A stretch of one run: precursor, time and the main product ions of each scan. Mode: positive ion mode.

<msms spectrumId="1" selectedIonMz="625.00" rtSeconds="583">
<mass>267.1208 281.1366 327.1415 383.2044 384.2079 520.3212 581.3657 582.3690</mass>
<int>36 27 104 999 188 22 112 36</int>
</msms>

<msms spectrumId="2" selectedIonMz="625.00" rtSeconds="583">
<mass>267.1208 281.1365 327.1418 383.2044 384.2081 581.3663</mass>
<int>34 23 90 999 188 49</int>
</msms>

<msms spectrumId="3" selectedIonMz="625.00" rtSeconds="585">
<mass>228.2326 327.1415 383.2041 384.2081 608.3734</mass>
<int>55 42 999 162 25</int>
</msms>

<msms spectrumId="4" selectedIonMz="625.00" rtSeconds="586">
<mass>133.0865 228.2327 327.1419 383.2043 384.2083 522.2679 608.3737 608.8752</mass>
<int>23 86 40 999 153 26 38 21</int>
</msms>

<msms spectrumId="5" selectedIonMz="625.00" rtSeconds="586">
<mass>89.0599 133.0865 177.1123 228.2329 229.2360 267.1215 327.1420 383.2046 383.4026 384.2079 399.1793 497.3602 515.2620 522.2679 566.2940 586.3606 608.3741 608.8761</mass>
<int>38 87 45 260 39 34 71 999 32 180 64 67 36 98 68 33 92 57</int>
</msms>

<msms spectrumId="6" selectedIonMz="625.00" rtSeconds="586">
<mass>89.0602 133.0867 177.1125 228.2327 229.2364 327.1421 383.2043 384.2079 399.1793 427.2095 497.3600 515.2627 522.2679 539.2838 566.2937 608.3736 608.8756 623.3047</mass>
<int>76 175 86 364 60 65 999 183 161 75 124 82 174 56 187 117 66 62</int>
</msms>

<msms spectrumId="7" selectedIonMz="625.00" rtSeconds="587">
<mass>89.0601 133.0867 177.1125 228.2330 371.1630 383.2044 384.2081 399.1789 427.2097 434.2567 497.3600 515.2631 522.2686 537.3060 539.2858 566.2941 567.2978 608.3737</mass>
<int>149 311 162 402 107 999 175 329 170 134 147 203 271 110 116 427 121 124</int>
</msms>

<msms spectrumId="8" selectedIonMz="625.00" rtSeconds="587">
<mass>89.0602 133.0864 177.1125 228.2327 279.0939 353.2104 371.1643 383.2044 399.1790 427.2101 434.2555 493.3131 515.2625 522.2679 537.3036 566.2936 567.2963 623.3047</mass>
<int>187 416 200 332 174 189 175 999 583 310 314 168 395 311 195 668 196 222</int>
</msms>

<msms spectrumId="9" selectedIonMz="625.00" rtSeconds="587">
<mass>133.0867 177.1131 201.0468 279.0939 353.2095 371.1631 383.2046 399.1791 427.2093 434.2558 456.2685 515.2620 522.2671 537.3087 566.2939 567.2987 610.3204 623.3051</mass>
<int>435 246 224 243 345 228 999 691 341 491 307 681 320 346 836 257 277 312</int>
</msms>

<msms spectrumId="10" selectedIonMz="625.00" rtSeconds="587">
<mass>133.0864 201.0468 279.0943 353.2093 371.1632 383.2047 399.1791 427.2100 434.2571 456.2689 478.2431 515.2617 522.2682 537.3109 566.2941 581.3322 610.3211 623.3062</mass>
<int>442 290 280 524 303 937 775 395 587 507 356 950 340 396 999 400 404 368</int>
</msms>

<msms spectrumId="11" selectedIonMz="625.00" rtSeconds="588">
<mass>133.0859 201.0470 279.0948 353.2094 371.1638 383.2038 399.1785 427.2102 434.2559 456.2688 478.2420 509.3430 515.2615 522.2686 566.2939 581.3320 610.3202 623.3049</mass>
<int>335 288 255 639 314 806 622 358 534 643 478 265 999 283 875 571 471 357</int>
</msms>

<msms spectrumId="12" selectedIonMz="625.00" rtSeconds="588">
<mass>133.0867 279.0943 353.2089 371.1628 383.2045 399.1791 427.2090 434.2560 456.2684 456.7713 478.2406 478.2851 509.3448 515.2624 566.2941 581.3318 610.3195 623.3041</mass>
<int>303 293 647 358 749 561 351 366 718 346 588 293 320 999 797 762 517 367</int>
</msms>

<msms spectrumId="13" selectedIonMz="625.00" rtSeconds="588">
<mass>353.2091 371.1629 383.2046 399.1798 427.2095 456.2693 456.7714 478.2408 478.2613 478.2857 478.7846 509.3432 515.2622 537.3347 566.2941 581.3333 610.3193 623.3054</mass>
<int>550 387 699 428 376 662 296 583 505 342 298 336 999 300 673 953 542 396</int>
</msms>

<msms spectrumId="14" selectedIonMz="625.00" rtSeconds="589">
<mass>201.0468 279.0940 353.2098 371.1636 383.2040 399.1790 427.2103 456.2690 478.2487 478.2837 478.7834 500.2947 509.3437 515.2617 566.2948 581.3330 610.3205 623.3044</mass>
<int>308 295 454 425 629 308 383 513 908 427 293 409 287 941 497 999 571 376</int>
</msms>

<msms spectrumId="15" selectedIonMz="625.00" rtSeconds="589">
<mass>201.0468 279.0940 353.2101 371.1639 383.2036 411.0938 427.2099 456.2682 478.2383 478.2770 478.7847 500.2948 515.2610 522.3067 566.2946 581.3350 610.3204 623.3054</mass>
<int>322 347 266 418 588 259 414 305 316 680 256 473 999 272 378 858 521 368</int>
</msms>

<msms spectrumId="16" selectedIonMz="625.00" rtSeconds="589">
<mass>133.0860 201.0473 279.0942 371.1633 383.2036 411.0938 427.2083 478.2445 478.2824 500.2951 500.7973 515.2617 516.2651 522.3074 566.2945 581.3379 610.3207 623.3042</mass>
<int>170 293 277 346 444 353 305 242 342 368 188 999 244 249 236 687 416 290</int>
</msms>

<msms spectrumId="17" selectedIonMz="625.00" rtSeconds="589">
<mass>133.0874 201.0469 279.0940 371.1637 383.2038 385.2578 411.0940 427.2098 478.2794 500.2943 515.2617 516.2659 522.2676 522.3056 566.2973 581.3350 610.3203 623.3057</mass>
<int>141 237 240 306 339 144 415 305 223 274 999 267 135 266 212 392 301 220</int>
</msms>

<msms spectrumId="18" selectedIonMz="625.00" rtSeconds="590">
<mass>133.0876 201.0471 279.0945 371.1623 383.2037 385.2568 411.0937 412.0950 427.2094 500.2961 515.2623 516.2653 522.2648 522.3042 566.2975 581.3333 610.3218 623.3058</mass>
<int>141 231 213 295 275 203 462 148 280 197 999 249 213 237 147 194 222 169</int>
</msms>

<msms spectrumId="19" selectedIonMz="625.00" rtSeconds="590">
<mass>133.0870 172.1696 201.0471 279.0942 371.1633 383.2043 385.2569 411.0941 412.0952 415.2099 427.2094 515.2618 516.2655 522.2692 544.3219 581.3347 610.3192 623.3055</mass>
<int>147 221 206 249 342 279 312 503 172 199 285 999 222 464 153 123 173 125</int>
</msms>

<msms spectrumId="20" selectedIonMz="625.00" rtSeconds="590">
<mass>172.1696 201.0471 254.2484 279.0946 371.1629 383.2042 385.2562 411.0941 412.0949 415.2090 427.2097 497.2744 515.2612 516.2670 522.2687 523.2712 544.3195 610.3202</mass>
<int>486 251 176 269 349 299 459 615 186 380 281 143 999 266 680 154 142 147</int>
</msms>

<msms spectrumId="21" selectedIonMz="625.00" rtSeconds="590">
<mass>133.0876 172.1696 201.0466 254.2482 279.0943 311.2948 371.1634 383.2041 385.2561 411.0939 412.0934 415.2091 427.2089 515.2613 516.2644 522.2684 523.2704 610.3234</mass>
<int>213 919 324 300 300 226 422 291 610 706 216 686 298 999 228 893 209 174</int>
</msms>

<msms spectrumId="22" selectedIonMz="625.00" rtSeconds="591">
<mass>172.1697 201.0471 254.2490 279.0942 311.2939 319.2240 371.1626 383.2057 385.2571 411.0936 412.0940 415.2087 427.2087 497.2728 515.2610 516.2652 522.2673 523.2731</mass>
<int>999 250 325 258 234 150 366 227 518 528 167 656 231 145 647 159 696 162</int>
</msms>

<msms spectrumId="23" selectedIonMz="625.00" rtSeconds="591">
<mass>133.0877 172.1697 201.0468 254.2483 279.0935 311.2949 319.2246 371.1629 383.2047 385.2567 411.0941 412.0945 415.2096 416.2138 427.2091 515.2622 522.2683 523.2740</mass>
<int>147 999 198 331 199 246 140 366 189 336 402 133 617 131 174 454 484 128</int>
</msms>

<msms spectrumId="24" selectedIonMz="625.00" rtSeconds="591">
<mass>133.0872 172.1697 201.0462 254.2482 278.2480 279.0938 311.2943 319.2239 371.1628 383.2059 385.2568 411.0937 415.2096 427.2101 475.3039 497.2757 515.2619 522.2672</mass>
<int>169 999 205 364 132 225 305 149 423 215 266 368 676 168 184 128 444 337</int>
</msms>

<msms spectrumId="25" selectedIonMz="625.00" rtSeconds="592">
<mass>133.0867 172.1698 201.0467 254.2481 279.0938 311.2951 319.2230 371.1631 383.2048 385.2568 411.0946 415.2102 427.2097 453.2924 475.3038 515.2609 522.2686 566.2947</mass>
<int>213 999 295 309 295 324 174 500 203 180 333 599 194 162 300 500 259 172</int>
</msms>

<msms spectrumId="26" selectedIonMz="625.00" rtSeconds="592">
<mass>133.0863 172.1700 201.0468 254.2482 279.0934 311.2944 319.2238 371.1629 383.2040 411.0936 415.2085 415.3045 429.2831 453.2924 475.3046 507.2683 515.2620 566.2950</mass>
<int>274 999 404 296 421 356 243 743 282 315 526 237 345 242 590 240 631 436</int>
</msms>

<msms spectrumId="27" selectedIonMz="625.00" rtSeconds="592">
<mass>133.0865 172.1698 201.0468 279.0940 311.2953 319.2246 371.1626 383.2038 415.2094 415.3024 429.2829 453.2914 475.3035 497.2775 515.2613 538.4276 566.2936 589.3141</mass>
<int>429 745 512 566 377 385 955 352 422 332 780 402 999 344 831 333 706 330</int>
</msms>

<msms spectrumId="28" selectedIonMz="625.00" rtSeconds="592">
<mass>133.0878 172.1706 201.0472 279.0938 319.2252 355.2454 365.1470 371.1632 383.2057 429.2827 453.2923 475.3048 507.2689 515.2623 529.2794 538.4248 566.2948 589.3166</mass>
<int>405 317 561 457 323 283 284 775 310 999 385 964 310 618 349 736 738 284</int>
</msms>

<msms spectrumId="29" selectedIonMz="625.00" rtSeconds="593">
<mass>133.0873 201.0465 279.0944 319.2247 355.2455 371.1629 383.2044 429.2829 453.2928 469.3305 475.3044 507.2681 515.2620 529.2767 538.4253 539.4286 551.2913 566.2944</mass>
<int>316 337 416 219 259 594 205 947 303 343 632 190 351 217 999 319 212 515</int>
</msms>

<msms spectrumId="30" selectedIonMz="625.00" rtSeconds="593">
<mass>133.0866 201.0471 279.0935 319.2242 355.2465 371.1630 429.2830 430.2870 453.2923 469.3320 475.3047 497.3167 515.2612 529.2802 538.4260 539.4288 551.2917 566.2941</mass>
<int>227 290 277 155 182 408 766 154 239 408 436 145 160 171 999 313 158 268</int>
</msms>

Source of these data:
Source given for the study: cover crops
Setting: hydroponic
Method: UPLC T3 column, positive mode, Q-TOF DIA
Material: root exudate
Study: CoverCrop RootExudates LCMS/MS DIA
